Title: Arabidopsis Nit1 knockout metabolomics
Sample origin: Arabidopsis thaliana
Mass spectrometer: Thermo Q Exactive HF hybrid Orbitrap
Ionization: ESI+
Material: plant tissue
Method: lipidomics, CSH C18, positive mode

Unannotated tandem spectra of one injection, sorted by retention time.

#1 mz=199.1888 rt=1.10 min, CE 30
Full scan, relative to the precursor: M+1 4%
# m/z	Intensity
74.097	197
100.076	98
199.189	10000

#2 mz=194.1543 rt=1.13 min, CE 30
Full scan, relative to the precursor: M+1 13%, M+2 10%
# m/z	Intensity
98.060	140
104.071	120
135.044	483
194.154	10000

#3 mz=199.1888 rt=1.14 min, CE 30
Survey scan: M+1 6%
# m/z	Intensity
74.097	168
199.189	10000

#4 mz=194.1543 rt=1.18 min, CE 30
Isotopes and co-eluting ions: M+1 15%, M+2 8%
# m/z	Intensity
98.060	165
104.071	168
129.073	80
135.044	491
194.154	10000

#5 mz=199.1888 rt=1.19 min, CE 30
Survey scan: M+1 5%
# m/z	Intensity
74.096	143
100.076	92
199.189	10000

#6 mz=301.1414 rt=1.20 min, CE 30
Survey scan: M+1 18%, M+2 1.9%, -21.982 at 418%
# m/z	Intensity
212.603	269
301.142	10000

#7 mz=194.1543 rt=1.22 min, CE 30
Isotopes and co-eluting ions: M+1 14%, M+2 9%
# m/z	Intensity
98.060	160
104.071	143
135.044	477
194.154	10000

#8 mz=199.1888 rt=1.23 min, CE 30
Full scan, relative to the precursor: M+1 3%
# m/z	Intensity
74.097	182
100.076	71
199.189	10000

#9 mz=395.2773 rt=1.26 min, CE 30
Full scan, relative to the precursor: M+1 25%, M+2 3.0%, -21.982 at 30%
# m/z	Intensity
395.277	10000

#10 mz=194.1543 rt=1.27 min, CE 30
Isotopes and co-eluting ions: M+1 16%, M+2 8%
# m/z	Intensity
98.060	141
104.071	205
135.044	500
194.154	10000

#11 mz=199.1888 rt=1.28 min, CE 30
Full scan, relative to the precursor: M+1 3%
# m/z	Intensity
74.097	201
199.189	10000

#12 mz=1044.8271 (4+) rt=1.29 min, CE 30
# m/z	Intensity
70.065	7881
72.081	6045
86.097	7798
120.081	8403
183.149	6387
211.144	6992
360.123	5767
866.372	10000
867.373	3479
923.216	3813
923.544	5391
923.874	4519
1095.621	3479
1229.710	4282
1230.209	5562
1384.300	3494
1384.794	6211
1385.292	4048

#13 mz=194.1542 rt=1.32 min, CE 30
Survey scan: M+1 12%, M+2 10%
# m/z	Intensity
98.060	123
104.070	127
129.073	91
135.044	475
194.154	10000

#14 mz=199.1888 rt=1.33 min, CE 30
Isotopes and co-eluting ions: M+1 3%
# m/z	Intensity
74.097	175
80.948	60
100.076	74
199.189	10000

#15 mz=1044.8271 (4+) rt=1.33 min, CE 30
# m/z	Intensity
70.065	6455
72.081	4990
86.097	5635
120.081	7192
183.149	5469
211.144	6167
360.123	4951
367.234	3225
866.372	10000
867.374	3535
923.544	6265
923.875	4775
1095.620	3464
1229.712	3398
1230.197	5342
1230.698	3394
1384.797	4641
1385.297	3303

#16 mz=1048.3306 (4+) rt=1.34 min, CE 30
# m/z	Intensity
70.065	8965
72.081	5005
86.097	8320
120.081	9780
183.149	7534
190.054	8911
211.144	8394
374.138	4814
880.389	10000
923.544	7051
923.878	5684
1095.618	4646
1229.714	6445
1230.202	7646
1230.712	4336
1384.306	4771
1384.813	7178
1385.313	5757

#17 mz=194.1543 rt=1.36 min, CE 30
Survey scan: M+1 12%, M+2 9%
# m/z	Intensity
98.060	120
104.071	174
135.044	459
194.154	10000

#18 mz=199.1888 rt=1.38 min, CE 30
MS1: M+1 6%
# m/z	Intensity
74.097	156
199.189	10000

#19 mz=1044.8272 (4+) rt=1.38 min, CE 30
# m/z	Intensity
70.065	6440
72.081	5566
86.097	6060
120.081	7627
183.150	5396
211.144	6104
360.123	5146
866.368	10000
867.375	3909
923.215	4949
923.546	7490
923.875	5347
1229.717	4253
1230.211	6357
1230.706	5195
1384.314	3792
1384.804	4966
1385.304	4041

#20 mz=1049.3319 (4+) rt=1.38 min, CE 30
# m/z	Intensity
70.065	7207
72.081	6812
86.097	8965
120.081	10000
183.150	7500
190.053	7827
211.144	8364
213.803	4690
880.384	7549
881.387	4727
923.882	6250
1095.629	4739
1096.131	5386
1230.201	6616
1230.720	6943
1231.207	4746
1384.804	4646
1385.309	7622

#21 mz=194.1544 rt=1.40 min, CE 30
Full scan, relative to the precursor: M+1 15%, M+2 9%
# m/z	Intensity
98.060	116
104.071	155
129.073	76
135.044	411
194.154	10000

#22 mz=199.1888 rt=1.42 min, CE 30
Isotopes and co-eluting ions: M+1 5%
# m/z	Intensity
74.097	189
83.086	50
100.076	95
199.189	10000

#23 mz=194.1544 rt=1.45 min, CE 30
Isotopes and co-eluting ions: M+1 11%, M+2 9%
# m/z	Intensity
98.060	114
104.071	190
135.044	445
194.154	10000

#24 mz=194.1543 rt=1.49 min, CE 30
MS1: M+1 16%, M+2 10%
# m/z	Intensity
98.060	112
104.071	128
135.044	392
194.154	10000

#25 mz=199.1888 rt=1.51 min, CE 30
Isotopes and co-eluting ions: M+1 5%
# m/z	Intensity
74.097	173
100.076	73
199.189	10000

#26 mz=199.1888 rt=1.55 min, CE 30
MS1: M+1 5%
# m/z	Intensity
74.097	151
111.117	78
199.189	10000

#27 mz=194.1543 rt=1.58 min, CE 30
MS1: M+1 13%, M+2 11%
# m/z	Intensity
98.060	153
104.071	138
135.044	379
194.154	10000

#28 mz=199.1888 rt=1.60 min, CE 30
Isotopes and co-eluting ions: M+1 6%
# m/z	Intensity
74.096	168
100.076	85
111.117	269
199.189	10000

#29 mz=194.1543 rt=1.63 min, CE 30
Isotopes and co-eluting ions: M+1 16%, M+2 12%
# m/z	Intensity
98.061	150
104.071	139
135.044	441
194.154	10000

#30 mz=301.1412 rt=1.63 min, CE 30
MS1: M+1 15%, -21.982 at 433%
# m/z	Intensity
82.945	107
106.065	64
133.101	86
173.133	88
214.174	230
214.198	210
217.200	68
221.757	66
301.143	10000

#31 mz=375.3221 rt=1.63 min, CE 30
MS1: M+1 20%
# m/z	Intensity
81.070	9459
93.070	4992
97.101	5964
105.070	9476
107.086	5845
109.101	8817
119.086	8254
120.086	5368
121.101	8918
133.101	7963
145.101	8212
159.118	6344
173.118	9882
219.230	10000

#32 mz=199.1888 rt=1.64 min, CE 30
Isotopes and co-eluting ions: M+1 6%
# m/z	Intensity
74.097	152
83.086	73
199.189	10000

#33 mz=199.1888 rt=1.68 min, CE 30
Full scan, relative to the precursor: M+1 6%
# m/z	Intensity
74.096	131
100.076	76
199.189	10000

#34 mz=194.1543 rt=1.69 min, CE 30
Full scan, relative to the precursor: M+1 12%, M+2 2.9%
# m/z	Intensity
98.060	147
104.071	194
135.044	508
194.154	10000

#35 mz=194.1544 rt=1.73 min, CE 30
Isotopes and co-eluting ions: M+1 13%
# m/z	Intensity
98.060	143
104.071	165
135.044	432
194.154	10000

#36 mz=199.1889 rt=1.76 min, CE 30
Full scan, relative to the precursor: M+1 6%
# m/z	Intensity
74.097	155
199.189	10000

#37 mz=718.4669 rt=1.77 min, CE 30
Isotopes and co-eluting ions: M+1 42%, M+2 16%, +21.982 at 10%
# m/z	Intensity
86.097	703
125.000	377
184.074	10000
718.469	602

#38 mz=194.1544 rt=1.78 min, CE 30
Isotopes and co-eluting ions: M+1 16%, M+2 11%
# m/z	Intensity
98.060	139
104.070	118
135.044	433
194.154	10000

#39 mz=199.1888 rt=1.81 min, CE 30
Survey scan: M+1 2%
# m/z	Intensity
74.097	170
80.948	83
100.076	77
199.189	10000

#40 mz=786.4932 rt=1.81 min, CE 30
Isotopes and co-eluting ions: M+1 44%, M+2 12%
# m/z	Intensity
86.097	923
125.000	405
184.074	10000
786.495	1177

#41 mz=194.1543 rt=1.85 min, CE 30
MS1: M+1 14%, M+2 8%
# m/z	Intensity
98.060	115
104.071	173
135.044	429
194.154	10000

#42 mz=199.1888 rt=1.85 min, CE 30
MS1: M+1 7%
# m/z	Intensity
74.097	186
80.948	86
100.076	79
199.189	10000

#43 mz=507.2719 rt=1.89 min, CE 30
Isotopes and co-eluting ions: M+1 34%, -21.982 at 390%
# m/z	Intensity
359.183	84
507.272	10000

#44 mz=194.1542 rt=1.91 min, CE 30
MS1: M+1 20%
# m/z	Intensity
98.060	124
104.070	96
135.044	441
194.154	10000

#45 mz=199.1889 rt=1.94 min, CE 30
# m/z	Intensity
74.096	142
100.076	74
199.189	10000

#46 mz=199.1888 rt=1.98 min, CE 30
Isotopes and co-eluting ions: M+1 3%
# m/z	Intensity
74.097	171
199.189	10000

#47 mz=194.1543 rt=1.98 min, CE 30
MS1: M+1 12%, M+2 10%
# m/z	Intensity
98.060	134
104.071	158
135.044	416
194.154	10000

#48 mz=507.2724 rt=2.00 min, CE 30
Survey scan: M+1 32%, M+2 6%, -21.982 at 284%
# m/z	Intensity
359.184	189
507.272	10000

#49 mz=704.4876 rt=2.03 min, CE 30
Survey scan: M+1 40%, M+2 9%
# m/z	Intensity
86.097	858
125.000	378
184.074	10000
704.488	889

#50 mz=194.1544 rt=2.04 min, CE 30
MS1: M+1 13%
# m/z	Intensity
98.060	135
104.071	168
135.044	442
194.154	10000

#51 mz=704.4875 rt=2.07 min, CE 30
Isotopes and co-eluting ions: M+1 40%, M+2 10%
# m/z	Intensity
86.097	829
125.000	414
184.074	10000
704.487	886

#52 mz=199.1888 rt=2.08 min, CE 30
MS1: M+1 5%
# m/z	Intensity
74.097	191
199.189	10000

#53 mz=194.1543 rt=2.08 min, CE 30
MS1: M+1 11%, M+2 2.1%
# m/z	Intensity
98.060	128
104.071	142
135.044	414
194.154	10000

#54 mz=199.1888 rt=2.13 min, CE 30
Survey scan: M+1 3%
# m/z	Intensity
74.097	138
199.189	10000

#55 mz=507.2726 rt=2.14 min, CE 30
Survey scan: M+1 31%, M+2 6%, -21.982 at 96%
# m/z	Intensity
359.184	294
507.272	10000

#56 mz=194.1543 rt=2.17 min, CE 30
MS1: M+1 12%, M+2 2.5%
# m/z	Intensity
98.060	100
104.071	294
129.073	85
135.044	420
194.154	10000

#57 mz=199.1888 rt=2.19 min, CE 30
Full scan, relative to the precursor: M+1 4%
# m/z	Intensity
74.097	189
100.076	74
199.189	10000

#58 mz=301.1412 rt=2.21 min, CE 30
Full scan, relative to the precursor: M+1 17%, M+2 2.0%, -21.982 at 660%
# m/z	Intensity
219.165	119
301.143	10000

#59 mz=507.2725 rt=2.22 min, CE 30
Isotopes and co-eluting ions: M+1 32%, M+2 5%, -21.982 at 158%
# m/z	Intensity
359.184	327
507.272	10000

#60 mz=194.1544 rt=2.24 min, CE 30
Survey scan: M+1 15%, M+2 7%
# m/z	Intensity
98.060	99
104.071	202
129.073	97
135.044	404
194.154	10000

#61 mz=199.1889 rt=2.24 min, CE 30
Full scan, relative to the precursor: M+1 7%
# m/z	Intensity
74.097	115
80.948	75
100.076	81
199.189	10000

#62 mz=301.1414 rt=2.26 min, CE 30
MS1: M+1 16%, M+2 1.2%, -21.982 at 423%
# m/z	Intensity
217.842	99
301.143	10000

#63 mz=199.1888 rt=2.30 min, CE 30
# m/z	Intensity
74.097	163
100.076	85
199.189	10000

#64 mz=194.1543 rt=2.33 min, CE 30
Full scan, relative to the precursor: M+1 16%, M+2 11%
# m/z	Intensity
98.060	124
104.071	222
135.044	463
194.154	10000

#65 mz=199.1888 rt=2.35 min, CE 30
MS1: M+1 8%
# m/z	Intensity
74.097	141
80.948	79
199.189	10000

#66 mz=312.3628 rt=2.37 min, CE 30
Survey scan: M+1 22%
# m/z	Intensity
78.087	88
78.092	51
312.363	10000

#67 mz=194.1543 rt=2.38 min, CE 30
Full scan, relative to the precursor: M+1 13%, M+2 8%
# m/z	Intensity
98.060	97
104.071	321
129.073	120
135.044	435
194.154	10000

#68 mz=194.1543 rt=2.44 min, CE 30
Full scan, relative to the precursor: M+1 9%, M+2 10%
# m/z	Intensity
98.060	109
104.071	242
129.073	120
135.044	432
194.154	10000

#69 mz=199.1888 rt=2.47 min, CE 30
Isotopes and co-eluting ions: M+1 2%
# m/z	Intensity
74.097	166
100.076	81
199.189	10000

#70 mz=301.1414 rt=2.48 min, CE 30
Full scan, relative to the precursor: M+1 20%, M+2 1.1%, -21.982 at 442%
# m/z	Intensity
106.066	63
301.142	10000

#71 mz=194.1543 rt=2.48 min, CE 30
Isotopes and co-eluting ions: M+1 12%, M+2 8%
# m/z	Intensity
98.060	93
104.071	165
129.073	85
135.044	404
194.154	10000

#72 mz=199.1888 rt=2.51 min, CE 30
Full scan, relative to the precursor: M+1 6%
# m/z	Intensity
74.097	129
199.189	10000

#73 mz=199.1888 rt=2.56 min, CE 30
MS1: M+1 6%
# m/z	Intensity
74.097	163
83.086	73
100.076	85
199.189	10000

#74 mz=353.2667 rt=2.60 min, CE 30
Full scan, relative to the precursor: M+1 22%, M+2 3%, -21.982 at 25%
# m/z	Intensity
88.313	123
353.267	10000
